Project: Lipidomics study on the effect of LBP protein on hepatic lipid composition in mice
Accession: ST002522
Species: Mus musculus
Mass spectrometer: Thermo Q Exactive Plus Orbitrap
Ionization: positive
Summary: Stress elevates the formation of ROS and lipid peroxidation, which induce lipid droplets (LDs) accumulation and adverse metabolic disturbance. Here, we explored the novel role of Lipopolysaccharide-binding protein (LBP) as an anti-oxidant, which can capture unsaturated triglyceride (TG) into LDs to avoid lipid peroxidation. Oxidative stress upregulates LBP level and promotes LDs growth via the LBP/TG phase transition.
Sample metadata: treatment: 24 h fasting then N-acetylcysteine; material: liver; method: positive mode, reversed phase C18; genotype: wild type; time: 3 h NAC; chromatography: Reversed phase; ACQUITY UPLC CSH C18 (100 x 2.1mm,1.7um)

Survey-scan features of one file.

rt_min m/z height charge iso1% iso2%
1.22 386.2889 7.1e6 1 21 -
1.22 356.2548 4.7e6 1 20 -
1.22 406.3515 3.8e6 1 27 -
1.22 340.2812 2.9e6 - - -
1.22 295.1166 1.3e6 - - -
1.22 846.4390 1.0e6 - - -
1.22 458.2517 6.9e5 - - -
1.22 502.2806 6.2e5 - - -
1.22 710.4584 5.2e5 - - -
1.22 754.4832 5.1e5 - - -
1.22 584.3323 5.0e5 - - -
1.24 281.1374 4.6e6 - - -
1.24 688.4772 1.7e6 1 53 -
1.24 329.0044 8.6e5 - - -
1.24 475.2869 7.6e5 - - -
1.24 366.2627 5.7e5 - - -
1.24 282.2784 5.1e5 - - -
1.26 458.2163 3.1e6 1 28 -
1.26 479.1622 7.8e5 - - -
1.26 637.5077 6.7e5 - - -
1.26 295.2260 4.8e5 - - -
1.26 851.3957 4.4e5 - - -
1.28 412.3045 5.3e6 1 27 -
1.28 459.2474 4.0e6 - - -
1.28 368.2784 3.2e6 - - -
1.28 486.2476 2.0e6 1 48 -
1.28 593.4819 1.9e6 1 34 -
1.28 479.1453 1.5e6 1 41 -
1.28 644.4507 1.5e6 - - -
1.28 441.1895 1.4e6 - - -
1.28 244.2629 1.0e6 - - -
1.28 341.2842 7.2e5 - - -
1.28 301.2284 7.1e5 - - -
1.30 214.2524 1.4e6 - - -
1.30 555.5254 1.1e6 - - -
1.30 285.1050 5.0e5 - - -
1.30 383.3293 4.6e5 - - -
1.32 388.3046 6.6e6 1 30 -
1.32 230.2472 6.4e6 1 16 -
1.32 344.2784 4.0e6 1 16 -
1.34 256.2626 1.7e6 - - -
1.34 363.2781 1.5e6 - - -
1.34 438.3200 1.2e6 - - -
1.34 369.2816 9.1e5 - - -
1.34 358.9787 8.3e5 - - -
1.34 299.1568 4.5e5 - - -
1.34 496.1857 3.6e5 - - -
1.36 304.2989 2.4e6 1 20 -
1.36 286.3093 1.7e6 1 21 -
1.36 288.2888 1.1e6 - - -
1.36 433.1761 1.1e6 - - -
1.36 200.2368 8.2e5 - - -
1.36 254.2470 6.8e5 - - -
1.36 902.8114 5.3e5 - - -
1.36 316.2837 5.1e5 - - -
1.36 290.0080 4.1e5 - - -
1.38 272.2576 3.3e6 1 20 -
1.38 621.3026 2.6e6 1 28 -
1.38 353.9844 2.4e6 - - -
1.38 361.2724 2.1e6 1 33 -
1.38 394.2941 1.8e6 1 25 -
1.38 355.9798 1.3e6 - - -
1.38 478.2343 9.8e5 - - -
1.38 603.2919 9.2e5 - - -
1.38 895.7107 8.9e5 1 51 -
1.38 268.1926 6.0e5 - - -
1.38 471.1323 5.7e5 - - -
1.38 358.2940 5.3e5 - - -
1.38 893.6951 4.8e5 - - -
1.38 897.7235 4.6e5 - - -
1.40 434.3830 1.5e6 1 24 -
1.40 638.3288 9.0e5 - - -
1.40 288.0123 7.7e5 - - -
1.40 450.2033 4.0e5 - - -
1.40 849.7694 3.9e5 - - -
1.42 368.3125 1.9e6 - - -
1.42 384.2863 1.4e6 - - -
1.42 530.2632 6.6e5 - - -
1.42 580.2773 6.2e5 - - -
1.44 492.3071 3.9e6 1 27 -
1.44 556.2783 1.7e6 1 41 -
1.44 524.2760 1.2e6 - - -
1.44 290.2831 1.1e6 - - -
1.44 478.2918 7.4e5 - - -
1.44 284.2940 4.5e5 - - -
1.44 597.3027 4.3e5 - - -
1.46 337.2725 1.7e6 1 26 -
1.46 540.3044 8.5e5 - - -
1.46 658.3077 6.2e5 - - -
1.46 901.8012 5.4e5 - - -
1.46 446.3257 4.5e5 - - -
1.46 680.4799 4.2e5 - - -
1.48 1157.6528 6.5e6 1 87 26
1.48 1173.6263 4.6e6 1 60 30
1.48 594.3363 8.0e5 - - -
1.50 869.6362 4.7e6 1 47 -
1.50 509.2856 1.7e6 - - -
1.50 569.2892 1.5e6 - - -
1.50 688.3446 1.3e6 - - -
1.50 296.2574 1.0e6 - - -
1.50 500.2759 9.3e5 - - -
1.50 652.2921 8.6e5 - - -
1.50 491.2751 7.9e5 - - -
1.52 571.3465 8.6e6 1 8 -
1.52 699.4082 1.2e6 - - -
1.52 476.2763 1.1e6 - - -
1.52 314.3408 1.1e6 - - -
1.52 1146.6553 6.1e5 - - -
1.52 1007.6681 5.2e5 - - -
1.53 468.3076 7.6e6 1 22 -
1.53 528.4095 2.4e6 - - -
1.53 1133.6517 1.7e6 1 98 -
1.53 550.3278 1.5e6 - - -
1.53 572.4345 1.5e6 - - -
1.53 658.3345 1.2e6 - - -
1.56 568.2857 5.7e6 - - -
1.56 568.2967 3.8e6 - - -
1.56 258.2785 2.6e6 - - -
1.56 529.3001 1.9e6 - - -
1.56 1115.6042 1.3e6 1 74 -
1.56 301.2306 9.9e5 - - -
1.56 568.5789 9.2e5 - - -
1.56 1149.6244 8.5e5 - - -
1.57 582.2939 4.2e6 1 42 -
1.57 1061.6546 3.3e6 1 72 -
1.57 568.0875 1.2e6 - - -
1.57 279.2308 6.1e5 - - -
1.59 385.2726 9.0e6 1 30 -
1.59 484.3830 3.9e6 1 31 -
1.59 548.2740 3.0e6 1 41 -
1.59 564.2466 1.4e6 - - -
1.59 472.3409 1.2e6 - - -
1.59 1125.6256 9.6e5 - - -
1.59 228.2681 5.5e5 - - -
1.61 1069.6236 6.9e6 1 56 23
1.61 1051.5768 6.8e6 1 56 30
1.61 566.3208 5.5e6 1 37 -
1.61 396.3309 2.4e6 1 39 -
1.61 279.1582 2.3e6 - - -
1.61 251.9803 1.5e6 - - -
1.61 1085.6525 1.4e6 - - -
1.61 532.2781 9.7e5 - - -
1.61 627.4129 5.3e5 - - -
1.63 1045.6242 8.5e6 1 62 20
1.63 422.3254 7.5e6 1 32 -
1.63 440.3563 3.7e6 1 28 -
1.63 358.9788 3.2e6 - - -
1.63 1027.5770 2.6e6 1 46 -
1.63 1109.6525 1.9e6 1 80 -
1.63 301.2221 1.6e6 - - -
1.63 1037.6550 1.6e6 1 75 -
1.63 277.2155 6.6e5 - - -
1.63 506.3231 6.4e5 - - -
1.64 1013.6547 2.6e6 - - -
1.64 452.2761 2.6e6 - - -
1.64 361.2725 2.5e6 - - -
1.64 301.2268 1.9e6 - - -
1.64 360.9764 1.8e6 - - -
1.64 554.2875 1.2e6 - - -
1.64 1067.6055 1.2e6 - - -
1.64 524.2737 9.9e5 - - -
1.64 253.9784 7.2e5 - - -
1.67 495.2566 1.6e6 - - -
1.67 520.5548 1.0e6 - - -
1.68 516.3049 1.6e6 - - -
1.68 1003.5765 1.1e6 1 56 -
1.68 403.2315 8.9e5 - - -
1.68 520.1326 6.5e5 - - -
1.70 1021.6231 2.5e6 1 50 -
1.70 1014.6592 1.7e6 - - -
1.70 651.4089 1.1e6 - - -
1.70 295.2260 5.4e5 - - -
1.70 228.2682 4.7e5 - - -
1.72 558.2942 7.8e6 1 32 -
1.72 1090.6880 3.1e6 1 28 -
1.72 1065.6825 2.3e6 - - -
1.72 386.3252 1.6e6 - - -
1.72 1086.6567 1.3e6 - - -
1.72 590.4257 9.1e5 - - -
1.72 520.1146 8.6e5 - - -
1.72 340.3200 8.0e5 - - -
1.74 482.3231 8.6e6 1 33 -
1.74 485.2860 2.9e6 1 27 -
1.74 354.3356 1.9e6 - - -
1.74 997.6236 1.9e6 1 77 -
1.74 313.2726 1.4e6 - - -
1.74 449.2651 1.1e6 - - -
1.74 573.3626 9.4e5 - - -
1.74 474.3567 7.1e5 - - -
1.74 291.2520 6.9e5 - - -
1.74 634.4521 5.0e5 - - -
1.74 383.0692 4.5e5 - - -
1.76 467.2759 1.5e6 - - -
1.76 511.3017 1.4e6 - - -
1.76 280.2626 5.4e5 - - -
1.76 1139.6985 3.9e5 - - -
1.79 366.3356 3.5e6 1 27 -
1.79 1066.6878 1.4e6 - - -
1.79 412.3409 1.3e6 1 24 -
1.79 339.2884 1.0e6 - - -
1.79 500.2739 9.2e5 - - -
1.79 1115.6991 4.8e5 - - -
1.80 596.3701 7.6e6 1 33 7
1.80 468.3674 4.2e6 1 28 -
1.80 608.3109 1.4e6 1 39 24
1.80 462.4139 7.3e5 - - -
1.82 418.3879 6.3e6 1 31 -
1.82 592.3365 4.2e6 1 28 -
1.82 300.2888 3.7e6 1 28 -
1.82 282.2783 3.3e6 1 22 -
1.82 450.3568 2.8e6 1 28 -
1.82 480.2973 1.7e6 - - -
1.82 584.3105 9.8e5 - - -
1.82 502.3722 8.9e5 - - -
1.82 688.5200 7.5e5 - - -
1.82 246.2421 6.6e5 - - -
1.82 1005.5912 5.2e5 - - -
1.82 430.3518 4.7e5 - - -
1.82 849.7700 4.5e5 - - -
1.82 776.5722 4.1e5 - - -
1.82 458.3462 3.9e5 - - -
1.82 290.2681 3.7e5 - - -
1.82 318.3145 3.6e5 - - -
1.84 387.2885 7.1e5 - - -
1.84 732.5453 5.5e5 - - -
1.84 218.2109 3.7e5 - - -
1.86 504.3431 2.5e6 1 36 -
1.86 550.2889 5.6e5 - - -
1.86 782.5677 5.3e5 - - -
1.88 594.3495 8.2e5 - - -
1.88 644.4940 7.1e5 - - -
1.88 506.3591 5.8e5 - - -
1.88 902.8112 5.2e5 - - -
1.90 342.3721 1.7e6 - - -
1.92 504.3073 2.7e6 1 25 -
1.92 444.4036 1.6e6 - - -
1.92 877.8015 5.2e5 - - -
1.94 825.6669 1.6e6 - - -
1.94 1023.6401 1.5e6 1 69 -
1.94 973.6239 1.2e6 1 44 -
1.94 398.2611 1.2e6 - - -
1.94 1038.6564 1.1e6 - - -
1.96 534.2941 6.7e6 1 29 10
1.96 496.3730 5.6e6 - - -
1.96 462.2966 5.1e6 1 24 -
1.96 496.2835 3.4e6 - - -
1.96 1029.6266 1.9e6 1 59 44
1.96 496.1479 1.5e6 - - -
1.96 599.4376 1.2e6 - - -
1.96 1042.6882 9.1e5 - - -
1.97 1067.7004 2.1e6 1 46 -
1.97 895.6719 2.0e6 1 47 -
1.97 286.3096 1.7e6 - - -
1.97 1508.9820 1.5e6 1 99 -
1.97 515.3121 1.2e6 - - -
1.97 1026.6608 1.0e6 - - -
1.97 580.2910 7.8e5 - - -
1.97 1534.9990 7.4e5 - - -
1.97 424.3248 6.7e5 - - -
1.97 1003.1580 5.6e5 2 138 -
1.99 496.5391 2.4e6 1 31 -
1.99 1014.1539 1.2e6 - - -
1.99 549.3026 1.0e6 - - -
1.99 851.6814 9.6e5 - - -
1.99 556.4409 9.0e5 - - -
1.99 597.4591 8.8e5 - - -
1.99 247.9147 7.3e5 - - -
1.99 600.4680 6.8e5 - - -
2.01 476.3718 1.7e6 - - -
2.01 1016.1666 1.2e6 - - -
2.01 627.4092 8.5e5 - - -
2.01 532.2770 8.3e5 - - -
2.01 512.4140 8.2e5 - - -
2.01 1274.3261 6.5e5 - - -
2.03 496.2715 2.1e6 - - -
2.03 495.6293 9.5e5 - - -
2.03 763.4791 9.5e5 - - -
2.05 530.3230 2.4e6 - - -
2.05 270.3148 1.0e6 - - -
2.05 530.4018 6.9e5 - - -
2.07 949.6228 5.9e6 1 49 15
2.07 921.6884 2.6e6 1 71 -
2.07 531.2720 2.1e6 - - -
2.07 478.3281 2.1e6 - - -
2.07 548.2994 1.7e6 - - -
2.07 436.2810 1.2e6 - - -
2.07 971.6049 1.1e6 - - -
2.07 702.5357 1.0e6 - - -
2.07 598.3856 8.3e5 - - -
2.07 632.3941 6.7e5 - - -
2.07 522.1365 6.1e5 - - -
2.07 659.5129 4.4e5 - - -
2.09 1043.7024 7.0e6 1 55 17
2.09 1039.6693 6.3e6 1 63 -
2.09 444.3673 5.9e6 1 26 -
2.09 907.5763 1.4e6 - - -
2.09 410.0474 1.4e6 - - -
2.09 342.3356 1.2e6 - - -
2.09 947.7034 1.1e6 - - -
2.09 746.5606 7.5e5 - - -
2.09 468.3889 6.3e5 - - -
2.09 612.3511 4.8e5 - - -
2.11 975.6371 4.1e6 1 56 -
2.11 529.3975 2.3e6 - - -
2.11 344.0751 1.1e6 - - -
2.11 531.3254 8.6e5 - - -
2.11 1055.6414 6.7e5 - - -
2.13 933.5919 1.7e6 1 48 -
2.13 476.2738 1.2e6 - - -
2.13 997.6206 8.5e5 - - -
2.13 354.1991 7.0e5 - - -
2.13 534.3548 5.0e5 - - -
2.15 560.3101 3.6e6 1 33 -
2.15 1001.6495 1.5e6 1 67 -
2.15 339.2884 1.0e6 - - -
2.15 614.4835 1.0e6 - - -
2.15 411.0548 4.9e5 - - -
2.17 368.3513 6.4e6 1 27 -
2.17 658.5097 1.1e6 - - -
2.17 977.6458 6.7e5 - - -
2.17 456.1130 5.7e5 - - -
2.17 363.0974 4.0e5 - - -
2.17 342.3719 3.6e5 - - -
2.17 740.4310 3.5e5 - - -
2.19 637.3046 3.0e6 1 45 -
2.19 403.2834 4.8e5 - - -
2.21 548.3699 8.5e6 1 33 6
2.21 654.3312 7.6e6 1 38 10
2.21 470.3831 3.6e6 1 30 -
2.21 601.3338 1.5e6 1 34 -
2.21 959.6048 1.4e6 1 48 -
2.21 583.3227 1.4e6 1 29 -
2.21 570.4562 1.3e6 1 34 -
2.21 546.3426 1.1e6 - - -
2.21 324.2887 8.4e5 - - -
2.21 312.3251 5.6e5 - - -
2.21 1154.6183 4.8e5 - - -
2.21 420.3096 4.8e5 - - -
2.23 682.3626 9.0e6 1 40 10
2.23 502.3256 4.9e6 1 36 -
2.23 738.4245 3.2e6 1 40 -
2.23 724.4090 1.7e6 1 48 -
2.23 576.3305 1.5e6 - - -
2.23 498.2016 1.2e6 - - -
2.23 542.3207 1.2e6 1 32 -
2.23 659.2861 1.1e6 1 40 -
2.23 518.3015 1.1e6 - - -
2.23 590.3209 9.8e5 - - -
2.23 681.3423 9.1e5 - - -
2.23 710.3935 7.3e5 - - -
2.23 497.1938 5.9e5 - - -
2.23 352.3198 5.6e5 - - -
2.23 352.3563 5.1e5 - - -
2.23 1180.6353 4.9e5 - - -
2.23 675.2606 4.7e5 - - -
2.23 409.2702 4.5e5 - - -
2.23 380.3359 4.3e5 - - -
2.23 566.3206 4.0e5 - - -
2.23 720.4457 3.8e5 - - -
2.25 414.3568 3.2e6 1 24 -
2.25 526.4298 1.2e6 1 37 -
2.25 328.3200 9.6e5 1 25 -
2.25 482.4030 8.2e5 - - -
2.25 341.3041 4.5e5 - - -
2.25 246.2422 4.3e5 - - -
2.25 303.3079 3.9e5 - - -
2.27 528.3410 8.8e5 1 33 -
2.27 275.2768 5.1e5 - - -
2.27 502.3716 5.1e5 1 53 -
2.29 532.3362 2.7e6 1 31 -
2.31 398.2615 2.0e6 1 30 -
2.34 506.3595 8.5e6 1 28 -
2.34 482.3598 4.2e6 1 25 5
2.34 513.3173 1.0e6 1 35 -
2.34 495.3072 6.0e5 - - -
2.34 581.3588 5.0e5 1 38 -
2.34 280.2627 4.7e5 - - -
2.36 506.3257 1.1e6 1 34 -
2.36 674.4621 6.8e5 1 36 -
2.36 679.4174 4.0e5 1 43 -
2.36 702.4930 3.6e5 1 57 -
2.38 460.2675 1.3e6 - - -
2.38 440.3722 1.0e6 1 28 -
2.38 904.8278 6.8e5 - - -
2.38 535.3172 6.7e5 1 29 -
2.38 530.3576 5.8e5 1 32 -
2.38 574.3854 5.1e5 1 39 -
2.38 879.7389 4.6e5 - - -
2.38 924.7986 4.4e5 - - -
2.38 928.8291 4.1e5 - - -
2.38 548.3103 3.7e5 - - -
2.38 878.8110 3.6e5 - - -
2.40 508.3756 5.0e6 1 29 -
2.40 739.5284 3.3e6 1 46 13
2.40 536.3701 1.9e6 1 25 6
2.40 734.5726 1.4e6 1 46 14
2.40 762.6050 9.4e5 1 51 -
2.40 738.5314 6.7e5 - - -
2.40 478.3883 6.1e5 1 30 -
2.40 716.5511 5.0e5 1 47 -
